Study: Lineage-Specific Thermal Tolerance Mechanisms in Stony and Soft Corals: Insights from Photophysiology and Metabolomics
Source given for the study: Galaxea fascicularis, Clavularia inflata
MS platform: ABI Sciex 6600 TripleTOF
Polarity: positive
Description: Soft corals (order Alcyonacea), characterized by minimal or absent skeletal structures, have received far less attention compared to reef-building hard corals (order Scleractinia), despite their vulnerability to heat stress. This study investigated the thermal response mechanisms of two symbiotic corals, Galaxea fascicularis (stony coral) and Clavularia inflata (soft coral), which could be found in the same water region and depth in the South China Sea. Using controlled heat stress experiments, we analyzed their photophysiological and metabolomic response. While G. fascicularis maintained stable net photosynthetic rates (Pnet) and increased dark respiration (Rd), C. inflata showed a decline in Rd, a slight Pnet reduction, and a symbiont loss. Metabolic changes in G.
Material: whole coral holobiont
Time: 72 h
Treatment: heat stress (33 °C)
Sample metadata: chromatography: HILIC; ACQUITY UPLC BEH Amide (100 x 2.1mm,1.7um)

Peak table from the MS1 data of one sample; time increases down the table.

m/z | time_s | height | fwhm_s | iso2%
133.061 | 16 | 1.1e6 | 22 | -
149.056 | 16 | 1.2e6 | 24 | -
585.235 | 22 | 1.1e6 | 3 | -
193.061 | 24 | 1.6e6 | 3 | -
909.536 | 24 | 9.1e5 | 3 | -
225.112 | 24 | 8.4e6 | 3 | -
207.102 | 24 | 3.9e6 | 3 | -
267.123 | 24 | 3.7e6 | 3 | -
344.171 | 24 | 2.4e6 | 3 | -
349.126 | 24 | 2.0e6 | 3 | -
358.186 | 24 | 1.8e6 | 2 | -
249.112 | 24 | 1.7e6 | 3 | -
629.348 | 24 | 1.0e6 | 7 | -
494.388 | 25 | 4.1e6 | 3 | -
222.973 | 25 | 4.1e6 | 4 | -
397.404 | 25 | 2.0e6 | 3 | -
574.345 | 25 | 1.7e6 | 3 | -
419.386 | 25 | 1.5e6 | 3 | -
477.361 | 25 | 1.3e6 | 3 | -
499.343 | 25 | 1.2e6 | 3 | -
247.968 | 25 | 1.1e6 | 4 | -
521.325 | 25 | 1.1e6 | 4 | -
236.988 | 25 | 9.4e5 | 4 | -
208.957 | 26 | 1.8e6 | 3 | -
504.205 | 27 | 1.5e6 | 3 | -
432.177 | 27 | 6.8e6 | 3 | -
393.352 | 27 | 1.9e6 | 3 | -
379.336 | 27 | 1.8e6 | 3 | -
576.261 | 27 | 1.4e6 | 3 | -
685.437 | 31 | 9.7e6 | 3 | -
733.541 | 31 | 7.8e6 | 3 | -
197.081 | 31 | 2.9e6 | 2 | -
569.435 | 31 | 1.2e7 | 3 | -
567.419 | 31 | 1.1e7 | 5 | -
361.238 | 31 | 1.0e7 | 3 | -
343.227 | 31 | 1.0e7 | 3 | -
645.451 | 31 | 9.6e6 | 2 | -
325.216 | 31 | 7.4e6 | 5 | -
561.395 | 31 | 7.3e6 | 4 | -
327.232 | 31 | 6.7e6 | 3 | -
611.337 | 31 | 6.2e6 | 7 | -
347.222 | 31 | 6.1e6 | 6 | -
177.164 | 31 | 5.0e6 | 9 | -
315.232 | 31 | 4.5e6 | 5 | -
629.225 | 31 | 3.6e6 | 5 | -
577.389 | 32 | 1.2e7 | 3 | -
341.211 | 32 | 1.0e7 | 3 | -
427.357 | 32 | 9.8e6 | 3 | -
471.363 | 32 | 8.9e6 | 3 | -
489.373 | 32 | 8.6e6 | 3 | -
205.195 | 32 | 8.3e6 | 3 | -
149.133 | 32 | 8.2e6 | 7 | -
356.222 | 32 | 8.1e6 | 3 | -
323.200 | 32 | 7.9e6 | 4 | -
487.358 | 32 | 7.7e6 | 3 | -
217.159 | 32 | 7.7e6 | 9 | -
473.378 | 32 | 7.6e6 | 3 | -
189.164 | 32 | 7.2e6 | 10 | -
661.447 | 32 | 7.0e6 | 3 | -
225.127 | 32 | 6.4e6 | 8 | -
339.232 | 32 | 6.3e6 | 3 | -
445.368 | 32 | 6.2e6 | 3 | -
332.222 | 32 | 6.0e6 | 5 | -
221.190 | 32 | 4.9e6 | 5 | -
163.148 | 32 | 3.4e6 | 12 | -
259.169 | 32 | 3.4e6 | 9 | -
218.190 | 32 | 3.4e6 | 3 | -
175.148 | 33 | 1.2e7 | 10 | -
633.378 | 33 | 1.1e7 | 3 | -
295.169 | 33 | 1.1e7 | 8 | -
213.164 | 33 | 9.9e6 | 10 | -
285.185 | 33 | 9.4e6 | 8 | -
135.117 | 33 | 9.4e6 | 8 | -
329.248 | 33 | 8.9e6 | 4 | -
271.205 | 33 | 8.3e6 | 7 | -
311.200 | 33 | 8.3e6 | 6 | -
417.278 | 33 | 8.2e6 | 7 | -
394.259 | 33 | 8.0e6 | 3 | -
313.216 | 33 | 7.4e6 | 7 | -
396.217 | 33 | 7.1e6 | 3 | -
93.070 | 33 | 6.3e6 | 10 | -
419.294 | 33 | 6.0e6 | 4 | -
603.440 | 33 | 5.9e6 | 6 | -
215.179 | 33 | 5.9e6 | 11 | -
625.425 | 33 | 5.3e6 | 3 | -
276.196 | 33 | 4.9e6 | 4 | -
591.260 | 33 | 4.5e6 | 3 | -
283.169 | 33 | 3.7e6 | 6 | -
191.179 | 33 | 3.7e6 | 3 | -
437.305 | 33 | 1.1e7 | 8 | -
273.185 | 33 | 9.1e6 | 7 | -
237.164 | 33 | 8.6e6 | 7 | -
489.338 | 33 | 5.8e6 | 4 | -
374.233 | 33 | 5.5e6 | 3 | -
243.174 | 33 | 5.3e6 | 10 | -
404.280 | 33 | 3.7e6 | 3 | -
383.258 | 33 | 3.5e6 | 5 | -
435.290 | 33 | 3.2e6 | 5 | -
187.112 | 34 | 1.2e7 | 5 | -
175.112 | 34 | 9.7e6 | 9 | -
257.154 | 34 | 9.6e6 | 5 | -
163.075 | 34 | 8.5e6 | 4 | -
168.081 | 34 | 8.4e6 | 7 | -
227.143 | 34 | 7.9e6 | 6 | -
547.395 | 34 | 7.7e6 | 3 | -
128.062 | 34 | 7.3e6 | 6 | -
372.217 | 34 | 7.1e6 | 4 | -
239.143 | 34 | 6.8e6 | 6 | -
129.070 | 34 | 6.7e6 | 7 | -
193.101 | 34 | 5.6e6 | 7 | -
151.075 | 34 | 5.3e6 | 8 | -
335.237 | 34 | 4.0e6 | 3 | -
199.075 | 34 | 4.0e6 | 3 | -
211.112 | 35 | 1.3e7 | 5 | -
179.085 | 35 | 1.2e7 | 5 | -
213.127 | 35 | 1.2e7 | 6 | -
253.159 | 35 | 1.1e7 | 5 | -
173.096 | 35 | 1.1e7 | 7 | -
161.096 | 35 | 1.0e7 | 5 | -
269.154 | 35 | 1.0e7 | 4 | -
153.070 | 35 | 9.6e6 | 5 | -
185.096 | 35 | 9.6e6 | 5 | -
159.080 | 35 | 9.0e6 | 5 | -
147.080 | 35 | 9.0e6 | 4 | -
235.148 | 35 | 8.0e6 | 5 | -
623.409 | 35 | 7.3e6 | 5 | -
171.080 | 35 | 7.1e6 | 5 | -
115.054 | 35 | 7.1e6 | 5 | -
771.408 | 35 | 6.6e6 | 3 | -
152.062 | 35 | 6.6e6 | 6 | -
436.252 | 35 | 6.5e6 | 5 | -
180.093 | 35 | 6.3e6 | 3 | -
168.093 | 35 | 6.3e6 | 4 | -
201.127 | 35 | 6.0e6 | 9 | -
156.093 | 35 | 5.8e6 | 5 | -
197.096 | 35 | 5.7e6 | 5 | -
141.070 | 35 | 5.7e6 | 8 | -
142.078 | 35 | 5.6e6 | 5 | -
247.133 | 35 | 5.3e6 | 3 | -
183.080 | 35 | 5.3e6 | 4 | -
165.127 | 35 | 5.0e6 | 9 | -
177.127 | 35 | 4.8e6 | 11 | -
178.078 | 35 | 4.1e6 | 5 | -
182.109 | 35 | 3.9e6 | 4 | -
163.112 | 35 | 1.3e7 | 9 | -
340.227 | 35 | 1.0e7 | 5 | -
199.112 | 35 | 9.7e6 | 6 | -
657.415 | 35 | 9.3e6 | 5 | -
207.117 | 35 | 8.6e6 | 6 | -
221.133 | 35 | 8.5e6 | 6 | -
215.143 | 35 | 8.0e6 | 10 | -
658.419 | 35 | 7.9e6 | 3 | -
255.174 | 35 | 7.8e6 | 9 | -
149.096 | 35 | 7.2e6 | 8 | -
418.259 | 35 | 7.1e6 | 6 | -
329.212 | 35 | 6.9e6 | 7 | -
569.399 | 35 | 6.2e6 | 3 | -
123.117 | 35 | 5.5e6 | 7 | -
471.309 | 35 | 5.4e6 | 5 | -
207.138 | 35 | 3.3e6 | 7 | -
380.258 | 36 | 1.3e7 | 3 | -
263.179 | 36 | 1.2e7 | 5 | -
580.389 | 36 | 1.2e7 | 3 | -
537.373 | 36 | 9.6e6 | 2 | -
278.248 | 36 | 9.6e6 | 2 | -
361.253 | 36 | 9.5e6 | 5 | -
265.195 | 36 | 9.2e6 | 7 | -
298.274 | 36 | 8.2e6 | 4 | -
233.154 | 36 | 7.8e6 | 6 | -
267.174 | 36 | 7.7e6 | 6 | -
373.252 | 36 | 7.7e6 | 4 | -
596.411 | 36 | 7.4e6 | 5 | -
331.191 | 36 | 7.3e6 | 7 | -
249.164 | 36 | 7.1e6 | 7 | -
189.127 | 36 | 6.8e6 | 9 | -
391.263 | 36 | 6.4e6 | 5 | -
329.226 | 36 | 6.2e6 | 5 | -
318.242 | 36 | 6.0e6 | 7 | -
247.169 | 36 | 5.8e6 | 5 | -
203.143 | 36 | 5.6e6 | 10 | -
295.206 | 36 | 5.1e6 | 7 | -
398.269 | 36 | 5.0e6 | 5 | -
229.159 | 36 | 5.0e6 | 10 | -
320.257 | 36 | 5.0e6 | 5 | -
377.248 | 36 | 4.9e6 | 10 | -
277.195 | 36 | 4.9e6 | 5 | -
365.247 | 36 | 4.9e6 | 8 | -
298.216 | 36 | 4.7e6 | 7 | -
399.269 | 36 | 4.6e6 | 4 | -
413.193 | 36 | 4.2e6 | 3 | -
343.242 | 36 | 4.1e6 | 4 | -
307.206 | 36 | 4.0e6 | 5 | -
109.065 | 36 | 3.7e6 | 5 | -
289.195 | 36 | 3.7e6 | 5 | -
191.143 | 36 | 3.6e6 | 9 | -
639.405 | 36 | 3.3e6 | 5 | -
579.383 | 37 | 1.2e7 | 4 | -
551.265 | 37 | 1.2e7 | 3 | -
551.316 | 37 | 1.0e7 | 6 | -
245.154 | 37 | 1.0e7 | 7 | -
455.335 | 37 | 8.8e6 | 3 | -
221.154 | 37 | 6.8e6 | 7 | -
645.341 | 37 | 6.6e6 | 7 | -
385.273 | 37 | 4.7e6 | 5 | -
247.148 | 37 | 3.9e6 | 4 | -
293.190 | 37 | 3.9e6 | 7 | -
333.221 | 37 | 3.5e6 | 3 | -
296.222 | 37 | 1.2e7 | 3 | -
421.310 | 37 | 1.1e7 | 5 | -
411.326 | 37 | 9.5e6 | 3 | -
95.049 | 37 | 9.5e6 | 5 | -
437.346 | 37 | 9.2e6 | 3 | -
456.348 | 37 | 9.1e6 | 4 | -
396.289 | 37 | 8.9e6 | 6 | -
311.164 | 37 | 5.4e6 | 5 | -
329.175 | 37 | 5.3e6 | 3 | -
438.300 | 37 | 5.1e6 | 3 | -
629.420 | 37 | 4.8e6 | 7 | -
353.247 | 37 | 3.8e6 | 7 | -
585.321 | 37 | 3.7e6 | 6 | -
291.195 | 37 | 3.6e6 | 5 | -
409.311 | 37 | 3.3e6 | 5 | -
347.237 | 38 | 1.1e7 | 7 | -
427.321 | 38 | 9.5e6 | 5 | -
456.404 | 38 | 9.3e6 | 3 | -
429.373 | 38 | 6.1e6 | 4 | -
275.201 | 38 | 4.5e6 | 5 | -
443.315 | 38 | 4.1e6 | 3 | -
278.211 | 38 | 3.9e6 | 5 | -
491.336 | 38 | 3.6e6 | 3 | -
273.164 | 38 | 3.0e6 | 5 | -
289.252 | 39 | 1.2e7 | 3 | -
355.263 | 39 | 1.1e7 | 4 | -
477.357 | 39 | 9.8e6 | 3 | -
442.389 | 39 | 9.5e6 | 5 | -
472.400 | 39 | 7.7e6 | 3 | -
413.342 | 39 | 7.0e6 | 4 | -
434.254 | 39 | 6.4e6 | 4 | -
448.270 | 39 | 6.0e6 | 3 | -
357.279 | 39 | 5.4e6 | 4 | -
342.243 | 39 | 5.4e6 | 9 | -
305.247 | 39 | 4.7e6 | 3 | -
445.333 | 39 | 4.6e6 | 4 | -
279.232 | 39 | 4.1e6 | 6 | -
214.159 | 39 | 3.8e6 | 3 | -
410.327 | 39 | 3.1e6 | 3 | -
339.253 | 39 | 1.3e7 | 2 | -
319.227 | 39 | 1.2e7 | 3 | -
126.055 | 39 | 1.2e7 | 3 | -
378.264 | 39 | 1.2e7 | 5 | -
590.427 | 39 | 1.1e7 | 3 | -
259.206 | 39 | 1.1e7 | 3 | -
239.179 | 39 | 1.1e7 | 3 | -
241.195 | 39 | 1.1e7 | 3 | -
179.143 | 39 | 1.1e7 | 3 | -
293.211 | 39 | 1.0e7 | 3 | -
376.248 | 39 | 9.3e6 | 3 | -
355.248 | 39 | 8.2e6 | 2 | -
444.331 | 39 | 7.3e6 | 3 | -
428.338 | 39 | 7.2e6 | 3 | -
378.166 | 39 | 7.0e6 | 2 | -
84.045 | 39 | 6.7e6 | 3 | -
611.287 | 39 | 6.7e6 | 3 | -
734.593 | 39 | 6.0e6 | 3 | -
292.191 | 39 | 5.4e6 | 3 | -
426.322 | 39 | 5.1e6 | 3 | -
438.336 | 39 | 4.8e6 | 5 | -
316.227 | 39 | 4.6e6 | 5 | -
345.242 | 39 | 4.5e6 | 5 | -
138.055 | 39 | 4.4e6 | 3 | -
277.216 | 39 | 4.3e6 | 5 | -
179.107 | 39 | 4.1e6 | 7 | -
614.485 | 39 | 3.6e6 | 2 | -
351.253 | 39 | 3.5e6 | 3 | -
309.242 | 39 | 3.4e6 | 3 | -
168.066 | 40 | 1.1e7 | 3 | -
790.545 | 40 | 1.0e7 | 3 | -
429.275 | 40 | 9.0e6 | 3 | -
313.274 | 40 | 7.4e6 | 3 | -
589.426 | 40 | 6.2e6 | 3 | -
332.257 | 40 | 4.7e6 | 2 | -
392.243 | 41 | 8.7e6 | 3 | -
612.408 | 41 | 5.7e6 | 7 | -
451.234 | 41 | 4.7e6 | 3 | -
406.259 | 41 | 1.3e7 | 4 | -
554.493 | 41 | 1.1e7 | 3 | -
774.550 | 41 | 5.0e6 | 5 | -
753.571 | 41 | 3.4e6 | 3 | -
614.428 | 41 | 3.4e6 | 7 | -
376.321 | 41 | 2.9e6 | 3 | -
356.352 | 42 | 1.2e7 | 3 | -
738.552 | 42 | 3.0e6 | 4 | -
760.533 | 42 | 2.7e6 | 5 | -
499.359 | 42 | 1.4e6 | 5 | -
533.344 | 43 | 6.5e6 | 9 | -
402.394 | 43 | 1.6e6 | 3 | -
224.165 | 43 | 1.1e7 | 7 | -
517.348 | 43 | 2.7e6 | 7 | -
413.193 | 43 | 2.0e6 | 11 | -
500.346 | 43 | 1.5e6 | 4 | -
771.408 | 43 | 1.5e6 | 9 | -
403.260 | 43 | 1.4e6 | 6 | -
374.363 | 44 | 3.5e6 | 4 | -
398.202 | 44 | 2.5e6 | 7 | -
251.103 | 44 | 1.4e6 | 3 | -
320.256 | 45 | 2.7e6 | 11 | -
331.304 | 45 | 1.7e6 | 3 | -
163.098 | 45 | 4.8e6 | 79 | -
148.087 | 45 | 4.2e6 | 79 | -
162.103 | 45 | 4.1e6 | 100 | -
112.087 | 45 | 4.0e6 | 96 | -
189.113 | 45 | 2.5e6 | 75 | -
187.098 | 45 | 2.5e6 | 73 | -
176.093 | 45 | 2.4e6 | 76 | -
140.093 | 45 | 2.3e6 | 68 | -
162.077 | 45 | 2.1e6 | 14 | -
420.257 | 45 | 2.1e6 | 9 | -
213.113 | 45 | 2.0e6 | 37 | -
185.082 | 45 | 1.9e6 | 13 | -
202.109 | 45 | 1.7e6 | 91 | -
178.109 | 45 | 1.6e6 | 74 | -
191.129 | 45 | 1.6e6 | 3 | -
461.265 | 45 | 1.6e6 | 8 | -
188.118 | 45 | 1.6e6 | 77 | -
159.067 | 45 | 1.6e6 | 7 | -
228.124 | 45 | 1.4e6 | 59 | -
226.108 | 45 | 1.4e6 | 36 | -
444.275 | 45 | 1.3e6 | 10 | -
146.071 | 45 | 1.2e6 | 4 | -
125.090 | 45 | 1.2e6 | 5 | -
244.118 | 45 | 1.1e6 | 5 | -
300.290 | 46 | 1.2e7 | 5 | -
386.399 | 46 | 8.2e6 | 5 | -
134.071 | 46 | 4.3e6 | 80 | -
400.415 | 46 | 4.0e6 | 7 | -
175.098 | 46 | 3.6e6 | 77 | -
137.082 | 46 | 2.3e6 | 81 | -
214.109 | 46 | 1.8e6 | 43 | -
85.051 | 46 | 1.5e6 | 6 | -
103.050 | 46 | 9.6e5 | 4 | -
346.332 | 47 | 3.6e6 | 5 | -
746.594 | 47 | 1.9e6 | 3 | -
526.301 | 47 | 1.8e6 | 5 | -
370.368 | 47 | 1.7e6 | 5 | -
409.331 | 47 | 1.6e6 | 3 | -
498.322 | 47 | 1.5e6 | 4 | -
732.578 | 47 | 1.5e6 | 3 | -
288.290 | 47 | 1.4e6 | 3 | -
294.243 | 47 | 1.2e6 | 14 | -
261.108 | 47 | 1.1e6 | 4 | -
112.051 | 47 | 9.9e5 | 7 | -
438.358 | 47 | 9.0e6 | 5 | -
111.055 | 47 | 5.3e6 | 9 | -
149.082 | 47 | 3.7e6 | 76 | -
328.321 | 47 | 2.5e6 | 5 | -
177.114 | 47 | 2.4e6 | 79 | -
123.067 | 47 | 2.0e6 | 15 | -
546.401 | 47 | 1.5e6 | 4 | -
136.112 | 47 | 1.4e6 | 85 | -
84.064 | 47 | 1.3e6 | 74 | -
200.118 | 47 | 1.2e6 | 9 | -
126.078 | 48 | 9.8e6 | 55 | -
85.076 | 48 | 3.7e6 | 99 | -
630.479 | 48 | 3.0e6 | 3 | -
160.087 | 48 | 2.8e6 | 76 | -
559.376 | 48 | 2.1e6 | 6 | -
126.103 | 48 | 1.6e6 | 74 | -
130.061 | 48 | 1.2e6 | 11 | -
394.161 | 48 | 1.2e6 | 4 | -
75.055 | 48 | 9.4e5 | 3 | -
833.574 | 49 | 2.1e6 | 28 | -
98.097 | 49 | 1.6e6 | 77 | -
661.484 | 49 | 1.6e6 | 5 | -
203.129 | 49 | 1.3e6 | 69 | -
476.374 | 49 | 1.2e7 | 4 | -
458.363 | 49 | 1.1e7 | 4 | -
440.352 | 49 | 9.8e6 | 4 | -
538.375 | 49 | 9.0e6 | 3 | -
817.487 | 49 | 6.9e6 | 5 | -
819.501 | 49 | 5.9e6 | 6 | -
611.287 | 49 | 3.1e6 | 3 | -
114.091 | 49 | 3.0e6 | 11 | -
615.440 | 49 | 2.7e6 | 3 | -
617.457 | 49 | 2.6e6 | 4 | -
839.544 | 49 | 1.9e6 | 3 | -
833.460 | 49 | 1.6e6 | 3 | -
454.124 | 49 | 1.5e6 | 3 | -
361.275 | 49 | 1.5e6 | 3 | -
153.114 | 49 | 1.4e6 | 73 | -
841.564 | 49 | 1.2e6 | 4 | -
257.190 | 50 | 1.2e7 | 4 | -
259.206 | 50 | 8.7e6 | 3 | -
241.195 | 50 | 8.4e6 | 4 | -
589.425 | 50 | 7.9e6 | 3 | -
239.179 | 50 | 7.2e6 | 4 | -
613.482 | 50 | 6.8e6 | 3 | -
591.441 | 50 | 5.2e6 | 3 | -
800.531 | 50 | 4.1e6 | 3 | -
807.443 | 50 | 3.5e6 | 3 | -
674.505 | 50 | 3.5e6 | 3 | -
